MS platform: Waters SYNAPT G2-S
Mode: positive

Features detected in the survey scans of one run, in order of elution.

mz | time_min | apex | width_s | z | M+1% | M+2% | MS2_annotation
391.100 | 2.59 | 1.8e4 | 29 | - | - | - |
199.022 | 2.59 | 9.0e3 | 17 | - | - | - |
239.089 | 2.59 | 8.3e3 | 17 | - | - | - |
316.211 | 2.59 | 2.1e3 | 28 | - | - | - |
225.110 | 2.65 | 1.4e5 | 17 | - | - | - |
135.045 | 2.65 | 4.1e4 | 29 | - | - | - |
411.162 | 2.65 | 1.2e4 | 17 | - | - | - |
149.097 | 2.65 | 7.6e3 | 17 | - | - | - |
205.086 | 2.65 | 4.1e3 | 17 | - | - | - |
367.136 | 2.65 | 3.9e3 | 17 | - | - | - |
235.132 | 2.65 | 3.2e3 | 17 | - | - | - |
191.107 | 2.65 | 2.3e3 | 53 | - | - | - |
371.131 | 2.65 | 2.3e3 | 37 | - | - | - |
131.086 | 2.65 | 2.1e3 | 61 | - | - | - |
107.086 | 2.65 | 2.0e3 | 37 | - | - | - |
374.084 | 2.73 | 9.7e4 | 17 | 1 | 16 | - |
130.066 | 2.73 | 3.5e4 | 25 | 1 | 12 | - |
288.085 | 2.73 | 3.4e4 | 17 | 1 | 15 | - |
211.144 | 2.73 | 1.8e4 | 25 | - | - | - |
334.092 | 2.73 | 1.8e4 | 12 | - | - | - |
328.212 | 2.73 | 1.3e4 | 17 | 1 | 19 | - |
369.151 | 2.73 | 1.0e4 | 17 | - | - | - |
425.142 | 2.73 | 7.3e3 | 25 | - | - | - |
306.097 | 2.73 | 6.9e3 | 21 | - | - | - |
242.081 | 2.73 | 5.5e3 | 25 | - | - | - |
390.056 | 2.73 | 4.6e3 | 17 | - | - | - |
176.071 | 2.73 | 4.1e3 | 25 | - | - | - |
137.097 | 2.73 | 2.4e3 | 50 | - | - | - |
119.086 | 2.73 | 2.0e3 | 66 | - | - | - |
235.170 | 2.79 | 2.2e4 | 15 | 1 | 18 | - |
451.193 | 2.79 | 1.8e4 | 12 | 1 | 21 | - |
177.128 | 2.79 | 7.3e3 | 17 | - | - | - |
429.210 | 2.79 | 5.9e3 | 37 | - | - | - | C21H33O9+
423.162 | 2.79 | 5.5e3 | 17 | - | - | - |
330.227 | 2.79 | 5.1e3 | 15 | - | - | - |
365.120 | 2.79 | 4.3e3 | 25 | - | - | - |
260.186 | 2.79 | 3.6e3 | 17 | - | - | - |
251.126 | 2.79 | 3.5e3 | 17 | - | - | - |
387.125 | 2.79 | 2.7e3 | 13 | - | - | - |
253.179 | 2.79 | 2.3e3 | 15 | - | - | - |
238.107 | 2.79 | 2.2e3 | 20 | - | - | - |
207.138 | 2.79 | 2.1e3 | 24 | - | - | - |
199.022 | 2.87 | 1.1e4 | 15 | - | - | - |
109.065 | 2.87 | 7.8e3 | 15 | - | - | - |
151.075 | 2.87 | 3.5e3 | 20 | - | - | - |
193.086 | 2.87 | 3.0e3 | 12 | - | - | - |
471.221 | 2.87 | 2.2e3 | 33 | - | - | - |
249.110 | 2.93 | 9.9e3 | 17 | - | - | - |
191.071 | 2.93 | 6.8e3 | 17 | - | - | - |
265.105 | 2.93 | 5.2e3 | 17 | - | - | - |
249.074 | 2.93 | 4.1e3 | 24 | - | - | - |
307.115 | 2.93 | 3.4e3 | 17 | - | - | - |
421.147 | 2.93 | 3.1e3 | 20 | - | - | - |
344.206 | 2.99 | 2.7e4 | 15 | - | - | - |
397.110 | 2.99 | 1.8e4 | 15 | - | - | - |
221.079 | 2.99 | 9.1e3 | 15 | - | - | - |
163.076 | 2.99 | 5.0e3 | 15 | - | - | - |
294.168 | 2.99 | 3.9e3 | 28 | - | - | - |
235.095 | 2.99 | 3.7e3 | 15 | - | - | - |
513.137 | 2.99 | 2.2e3 | 20 | - | - | - |
427.193 | 2.99 | 2.1e3 | 15 | - | - | - |
315.124 | 2.99 | 2.1e3 | 25 | - | - | - |
399.126 | 3.07 | 1.6e4 | 17 | 1 | 23 | - |
279.131 | 3.07 | 1.5e4 | 12 | - | - | - |
208.095 | 3.07 | 1.4e4 | 17 | - | - | - |
257.150 | 3.07 | 1.2e4 | 15 | - | - | - |
223.095 | 3.07 | 7.7e3 | 20 | - | - | - |
239.089 | 3.07 | 7.3e3 | 13 | - | - | - |
227.126 | 3.07 | 3.9e3 | 25 | - | - | - |
425.141 | 3.07 | 3.3e3 | 25 | - | - | - |
311.183 | 3.07 | 2.0e3 | 17 | - | - | - |
451.193 | 3.12 | 8.9e3 | 21 | - | - | - |
207.100 | 3.12 | 4.3e3 | 28 | - | - | - |
123.081 | 3.12 | 3.7e3 | 16 | 1 | 10 | - |
217.159 | 3.12 | 3.7e3 | 16 | - | - | - |
209.079 | 3.12 | 3.4e3 | 16 | - | - | - |
367.136 | 3.12 | 3.0e3 | 16 | - | - | - |
230.079 | 3.20 | 4.1e3 | 33 | - | - | - |
381.115 | 3.20 | 3.7e3 | 23 | - | - | - |
191.071 | 3.26 | 3.2e4 | 16 | - | - | - |
449.177 | 3.26 | 5.0e3 | 20 | - | - | - |
209.116 | 3.26 | 3.7e3 | 25 | - | - | - |
163.076 | 3.26 | 3.4e3 | 16 | - | - | - |
151.040 | 3.26 | 2.3e3 | 23 | - | - | - |
304.211 | 3.34 | 4.5e4 | 25 | - | - | - |
463.156 | 3.34 | 1.1e4 | 15 | - | - | - |
120.081 | 3.34 | 6.0e3 | 23 | - | - | - |
260.090 | 3.34 | 5.6e3 | 28 | - | - | - |
229.122 | 3.34 | 3.2e3 | 23 | - | - | - |
206.081 | 3.34 | 2.8e3 | 12 | - | - | - |
130.066 | 3.34 | 2.0e3 | 15 | - | - | - |
272.185 | 3.40 | 1.8e4 | 15 | - | - | - |
345.152 | 3.40 | 1.5e4 | 16 | - | - | - |
267.121 | 3.40 | 5.6e3 | 25 | - | - | - |
188.070 | 3.40 | 2.3e3 | 20 | - | - | - |
273.167 | 3.40 | 2.2e3 | 16 | - | - | - |
284.186 | 3.46 | 9.1e3 | 20 | - | - | - |
385.147 | 3.46 | 7.2e3 | 36 | 1 | 18 | - |
287.146 | 3.46 | 4.5e3 | 28 | - | - | - |
229.141 | 3.46 | 2.1e3 | 20 | - | - | - |
221.079 | 3.53 | 2.5e4 | 16 | - | - | - |
135.081 | 3.53 | 1.1e4 | 16 | - | - | - |
346.222 | 3.53 | 1.1e4 | 20 | - | - | - |
237.043 | 3.53 | 7.0e3 | 31 | - | - | - |
135.044 | 3.53 | 5.3e3 | 23 | - | - | - |
163.076 | 3.53 | 3.9e3 | 16 | - | - | - |
193.053 | 3.53 | 3.0e3 | 20 | - | - | - |
330.137 | 3.59 | 5.7e3 | 20 | - | - | - |
411.198 | 3.59 | 5.2e3 | 16 | - | - | - |
462.232 | 3.59 | 2.4e3 | 20 | - | - | - |
170.060 | 3.67 | 5.2e4 | 21 | - | - | - |
332.243 | 3.67 | 1.4e4 | 16 | - | - | - |
267.120 | 3.67 | 4.7e3 | 31 | - | - | - |
130.050 | 3.67 | 2.8e3 | 16 | - | - | - |
115.055 | 3.67 | 2.7e3 | 16 | - | - | - |
359.131 | 3.73 | 2.8e3 | 25 | - | - | - |
349.089 | 3.73 | 2.6e3 | 20 | - | - | - |
130.066 | 3.81 | 6.7e3 | 23 | - | - | - |
328.211 | 3.81 | 2.9e3 | 20 | - | - | - |
423.162 | 3.86 | 2.3e3 | 15 | - | - | - |
131.050 | 3.92 | 1.5e5 | 12 | - | - | - |
103.055 | 3.92 | 8.8e4 | 12 | - | - | - |
383.130 | 3.92 | 2.1e4 | 15 | 1 | 15 | - |
483.146 | 3.92 | 1.2e4 | 20 | 1 | 23 | - |
118.066 | 3.92 | 1.1e4 | 15 | - | - | - |
425.143 | 3.92 | 5.2e3 | 20 | 1 | 25 | - |
233.117 | 3.92 | 2.4e3 | 20 | - | - | - |
263.089 | 3.92 | 2.3e3 | 15 | - | - | - |
241.068 | 3.92 | 2.1e3 | 12 | - | - | - |
185.115 | 4.00 | 4.7e3 | 16 | - | - | - |
425.178 | 4.06 | 3.5e3 | 28 | - | - | - |
369.152 | 4.19 | 3.1e4 | 16 | - | - | - |
265.104 | 4.19 | 4.9e3 | 16 | 1 | 16 | - |
211.094 | 4.19 | 3.4e3 | 12 | - | - | - |
227.059 | 4.19 | 3.3e3 | 12 | - | - | - |
233.077 | 4.19 | 2.8e3 | 23 | 1 | 12 | - |
197.081 | 4.27 | 5.8e3 | 25 | - | - | - |
130.066 | 4.39 | 6.9e4 | 16 | - | - | - |
409.147 | 4.39 | 2.6e3 | 20 | - | - | - |
221.079 | 4.39 | 2.0e3 | 15 | - | - | - |
293.146 | 4.47 | 2.8e5 | 16 | 1 | 13 | 2 |
271.165 | 4.47 | 1.4e5 | 13 | - | - | - |
130.050 | 4.47 | 2.7e4 | 16 | - | - | - |
129.067 | 4.47 | 1.4e4 | 16 | - | - | - |
125.097 | 4.47 | 1.1e4 | 16 | - | - | - |
328.212 | 4.47 | 1.0e4 | 16 | - | - | - |
253.155 | 4.47 | 4.9e3 | 20 | - | - | - |
409.183 | 4.47 | 2.7e3 | 20 | - | - | - |
267.120 | 4.47 | 2.4e3 | 28 | - | - | - |
369.152 | 4.53 | 1.1e6 | 13 | 1 | 15 | 2 |
385.123 | 4.53 | 3.4e4 | 23 | - | - | - |
265.143 | 4.53 | 2.5e4 | 25 | - | - | - |
135.117 | 4.53 | 2.5e4 | 13 | 1 | 14 | - |
107.086 | 4.53 | 1.9e4 | 13 | - | - | - |
391.133 | 4.53 | 1.8e4 | 16 | - | - | - |
193.120 | 4.53 | 1.7e4 | 13 | 1 | 12 | - |
184.057 | 4.53 | 1.5e4 | 16 | 2 | 19 | - |
153.128 | 4.53 | 1.5e4 | 16 | - | - | - |
247.133 | 4.53 | 1.3e4 | 16 | - | - | - |
275.127 | 4.53 | 1.0e4 | 13 | - | - | - |
430.176 | 4.53 | 7.2e3 | 12 | - | - | - |
431.122 | 4.53 | 6.0e3 | 13 | - | - | - |
231.138 | 4.53 | 4.6e3 | 33 | - | - | - |
257.117 | 4.53 | 4.5e3 | 16 | - | - | - |
172.976 | 4.53 | 4.4e3 | 13 | - | - | - |
118.065 | 4.53 | 4.4e3 | 16 | - | - | - |
445.146 | 4.53 | 4.2e3 | 12 | 1 | 22 | - |
249.149 | 4.53 | 3.8e3 | 25 | - | - | - |
229.122 | 4.53 | 3.8e3 | 32 | - | - | - |
750.254 | 4.53 | 3.7e3 | 25 | - | - | - |
149.133 | 4.53 | 3.4e3 | 20 | - | - | - |
105.070 | 4.53 | 3.4e3 | 13 | - | - | - |
403.090 | 4.53 | 3.1e3 | 23 | - | - | - |
199.076 | 4.53 | 2.9e3 | 8 | - | - | - |
141.019 | 4.53 | 2.8e3 | 21 | - | - | - |
123.081 | 4.53 | 2.8e3 | 25 | - | - | - |
223.132 | 4.53 | 2.7e3 | 28 | - | - | - |
269.122 | 4.53 | 2.7e3 | 32 | - | - | - |
219.138 | 4.53 | 2.5e3 | 28 | - | - | - |
205.122 | 4.53 | 2.5e3 | 23 | - | - | - |
199.022 | 4.53 | 2.4e3 | 33 | - | - | - |
263.067 | 4.53 | 2.4e3 | 32 | - | - | - |
163.112 | 4.53 | 2.4e3 | 28 | - | - | - |
177.128 | 4.53 | 2.4e3 | 16 | - | - | - |
159.117 | 4.53 | 2.3e3 | 16 | - | - | - |
165.128 | 4.53 | 2.2e3 | 21 | - | - | - |
147.117 | 4.53 | 2.2e3 | 16 | - | - | - |
145.102 | 4.53 | 2.2e3 | 16 | - | - | - |
301.163 | 4.53 | 2.2e3 | 20 | - | - | - |
201.128 | 4.53 | 2.0e3 | 16 | - | - | - |
253.142 | 4.61 | 2.0e3 | 32 | - | - | - |
203.109 | 4.66 | 3.1e3 | 20 | - | - | - |
223.073 | 4.66 | 2.6e3 | 23 | - | - | - |
286.200 | 4.74 | 6.1e3 | 23 | 1 | 15 | - |
285.184 | 4.74 | 4.5e3 | 23 | - | - | - |
369.152 | 4.80 | 4.3e5 | 12 | 1 | 15 | - |
311.149 | 4.80 | 2.8e4 | 12 | 1 | 17 | - |
193.062 | 4.80 | 2.7e4 | 12 | 2 | 16 | - |
391.133 | 4.80 | 1.9e4 | 12 | - | - | - |
293.138 | 4.80 | 1.4e4 | 16 | - | - | - |
